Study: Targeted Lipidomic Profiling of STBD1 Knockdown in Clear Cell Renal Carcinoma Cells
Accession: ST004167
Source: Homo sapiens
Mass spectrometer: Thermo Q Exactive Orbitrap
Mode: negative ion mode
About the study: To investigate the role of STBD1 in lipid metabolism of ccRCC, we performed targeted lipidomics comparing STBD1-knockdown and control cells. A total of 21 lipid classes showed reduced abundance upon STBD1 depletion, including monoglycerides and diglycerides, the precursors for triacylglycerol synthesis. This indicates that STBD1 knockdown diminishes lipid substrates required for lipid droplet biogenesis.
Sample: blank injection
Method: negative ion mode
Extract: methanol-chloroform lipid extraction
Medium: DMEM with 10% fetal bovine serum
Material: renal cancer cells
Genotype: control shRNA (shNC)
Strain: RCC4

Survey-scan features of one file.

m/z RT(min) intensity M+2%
257.8192 7.88 3.9e4 -
772.5187 7.88 3.7e4 -
299.2229 7.88 3.4e4 -
1410.2614 7.91 8.8e4 -
1002.4671 7.91 7.8e4 -
859.5348 7.91 7.2e4 -
752.5420 7.91 7.2e4 -
838.5173 7.91 5.5e4 -
473.3051 7.91 3.4e4 -
1227.7493 7.94 1.1e5 -
762.5727 7.94 9.3e4 -
788.5454 7.94 7.5e4 -
875.5142 7.94 5.3e4 -
842.5242 7.94 5.0e4 -
315.2542 7.94 3.8e4 -
916.6029 7.97 8.2e4 -
442.8939 7.97 4.8e4 -
371.9009 7.97 3.4e4 -
219.8451 7.99 5.6e4 -
374.9066 7.99 4.2e4 -
656.8857 7.99 2.9e4 -
510.8813 7.99 2.9e4 -
830.4953 8.02 9.4e4 -
582.8808 8.02 3.3e4 -
680.4870 8.05 3.1e4 -
295.2280 8.05 3.0e4 -
299.2593 8.05 2.7e4 -
873.5115 8.07 1.0e5 -
971.5085 8.07 9.8e4 -
941.4980 8.07 8.8e4 -
1087.5017 8.07 8.8e4 -
918.5471 8.07 8.2e4 -
1081.4852 8.07 7.1e4 -
1039.4968 8.07 6.7e4 -
961.4801 8.07 6.3e4 -
1009.4862 8.07 5.3e4 -
367.2643 8.07 4.8e4 -
699.4786 8.07 4.4e4 -
257.1757 8.07 4.1e4 -
269.1548 8.07 3.8e4 -
493.3241 8.10 9.6e4 -
964.5749 8.10 7.8e4 -
362.9410 8.10 6.1e4 -
986.5356 8.10 4.6e4 -
554.2772 8.10 3.9e4 -
963.4814 8.10 3.9e4 -
247.1185 8.10 3.8e4 -
225.8969 8.10 2.9e4 -
764.5558 8.13 9.8e4 -
892.4878 8.13 8.4e4 -
873.5501 8.13 7.4e4 -
243.1599 8.13 5.4e4 -
226.9657 8.13 2.9e4 -
220.1464 8.13 2.7e4 -
221.1543 8.15 9.1e4 -
383.3533 8.15 7.7e4 -
239.9490 8.15 7.4e4 -
674.5124 8.15 6.7e4 -
229.8739 8.15 6.7e4 -
944.5619 8.15 6.5e4 -
377.2729 8.15 6.2e4 -
208.0651 8.15 6.0e4 -
396.8910 8.15 5.6e4 -
491.3593 8.15 5.0e4 -
306.9377 8.15 4.4e4 -
211.1335 8.15 3.8e4 -
997.5244 8.18 1.1e5 -
740.5002 8.18 9.3e4 -
473.3064 8.18 4.0e4 -
201.0763 8.18 3.8e4 -
361.1634 8.21 7.4e4 -
799.6274 8.21 6.4e4 -
338.1975 8.21 5.8e4 -
227.1286 8.21 4.1e4 -
238.8912 8.21 3.0e4 -
849.6185 8.23 1.1e5 -
943.5070 8.23 1.0e5 -
1089.5100 8.23 9.0e4 -
690.5080 8.23 5.7e4 -
917.6060 8.23 4.9e4 -
954.4933 8.23 4.8e4 -
341.2334 8.23 4.6e4 -
834.6045 8.23 4.0e4 -
1054.5874 8.26 9.7e4 -
261.1343 8.26 6.1e4 -
283.1915 8.26 5.4e4 -
976.5714 8.26 5.1e4 -
311.2230 8.26 4.2e4 -
1122.5747 8.26 3.9e4 -
578.5129 8.29 1.1e5 -
773.5809 8.29 1.1e5 -
659.5136 8.29 1.0e5 -
1309.8466 8.29 6.0e4 -
271.1914 8.29 3.5e4 -
766.5147 8.34 1.1e5 53
1048.4941 8.34 8.1e4 -
902.4912 8.34 6.5e4 70
828.5074 8.34 5.2e4 -
210.9491 8.34 4.6e4 -
834.5014 8.37 8.0e4 -
783.5891 8.37 6.9e4 -
970.4784 8.37 5.9e4 -
850.4839 8.37 5.5e4 -
974.4905 8.37 4.6e4 -
836.5021 8.37 3.5e4 -
299.0023 8.37 2.2e4 -
204.9399 8.37 2.1e4 -
836.5811 8.40 6.9e4 -
1323.2206 8.40 5.8e4 -
1116.4813 8.40 5.2e4 -
215.8681 8.40 4.2e4 -
783.4993 8.40 3.8e4 -
213.1128 8.40 3.7e4 -
229.9203 8.40 3.6e4 -
289.8854 8.40 2.5e4 -
924.4588 8.42 1.1e5 -
883.4934 8.42 5.3e4 -
295.2279 8.42 2.7e4 -
716.5233 8.45 9.1e4 -
231.9312 8.45 8.8e4 -
493.2423 8.45 3.3e4 -
648.4829 8.48 1.1e5 -
808.5111 8.48 1.0e5 -
873.5498 8.48 9.3e4 -
793.5354 8.48 6.3e4 -
988.5508 8.48 6.1e4 -
876.4987 8.48 5.6e4 -
924.4996 8.48 5.2e4 -
743.5444 8.48 4.6e4 -
582.8808 8.48 3.7e4 -
241.1442 8.48 3.5e4 -
854.5212 8.48 3.3e4 -
926.5125 8.48 3.2e4 -
814.5004 8.51 1.1e5 -
976.6196 8.51 1.0e5 -
803.5267 8.51 9.1e4 -
843.4803 8.51 8.2e4 -
446.9060 8.51 7.7e4 -
514.8933 8.51 5.3e4 -
788.5879 8.51 5.0e4 -
534.4892 8.51 4.6e4 -
948.5264 8.51 4.4e4 -
374.9065 8.51 3.6e4 -
807.5398 8.53 1.0e5 -
786.5685 8.53 6.2e4 -
306.9193 8.53 5.9e4 -
581.0941 8.53 5.9e4 -
362.9409 8.53 4.0e4 -
283.2643 8.53 3.5e4 -
1056.5386 8.53 2.7e4 -
739.5520 8.56 1.1e5 -
256.9550 8.56 1.1e5 -
834.5655 8.56 1.0e5 -
1021.5304 8.56 7.3e4 -
875.5286 8.56 6.3e4 -
283.1703 8.56 4.2e4 -
882.4884 8.56 3.6e4 -
824.5424 8.56 3.5e4 -
312.2053 8.56 3.3e4 -
801.5507 8.56 3.0e4 -
230.9555 8.56 3.0e4 -
1006.5229 8.59 1.0e5 -
792.5314 8.59 9.2e4 -
742.5396 8.59 9.1e4 -
860.5189 8.59 6.8e4 -
794.5331 8.59 5.7e4 -
1075.5122 8.59 4.8e4 -
339.2328 8.59 4.5e4 -
341.2332 8.59 4.4e4 -
741.5510 8.59 4.4e4 -
1268.5233 8.59 4.1e4 -
1000.5038 8.59 3.7e4 -
1064.4833 8.59 2.7e4 -
1008.5318 8.59 2.2e4 -
297.2073 8.59 1.6e4 -
756.4796 8.61 6.6e4 -
928.5062 8.61 4.8e4 -
696.4969 8.61 4.1e4 -
809.5136 8.61 4.0e4 -
325.8622 8.61 3.0e4 -
265.8508 8.61 2.7e4 -
231.9173 8.61 2.6e4 -
904.6071 8.61 2.5e4 -
326.2208 8.61 2.5e4 -
335.8909 8.61 2.4e4 -
239.1286 8.61 2.4e4 -
269.1759 8.61 2.1e4 -
502.1380 8.61 2.1e4 -
911.5665 8.64 7.8e4 -
790.5004 8.64 6.2e4 -
821.5544 8.64 5.9e4 -
917.5382 8.64 3.5e4 -
947.5258 8.64 3.1e4 -
473.3062 8.64 2.9e4 -
824.4684 8.64 2.6e4 -
231.8708 8.64 2.4e4 -
753.5413 8.64 2.3e4 -
985.5271 8.64 2.3e4 -
255.1601 8.64 2.3e4 -
1023.5420 8.67 1.1e5 -
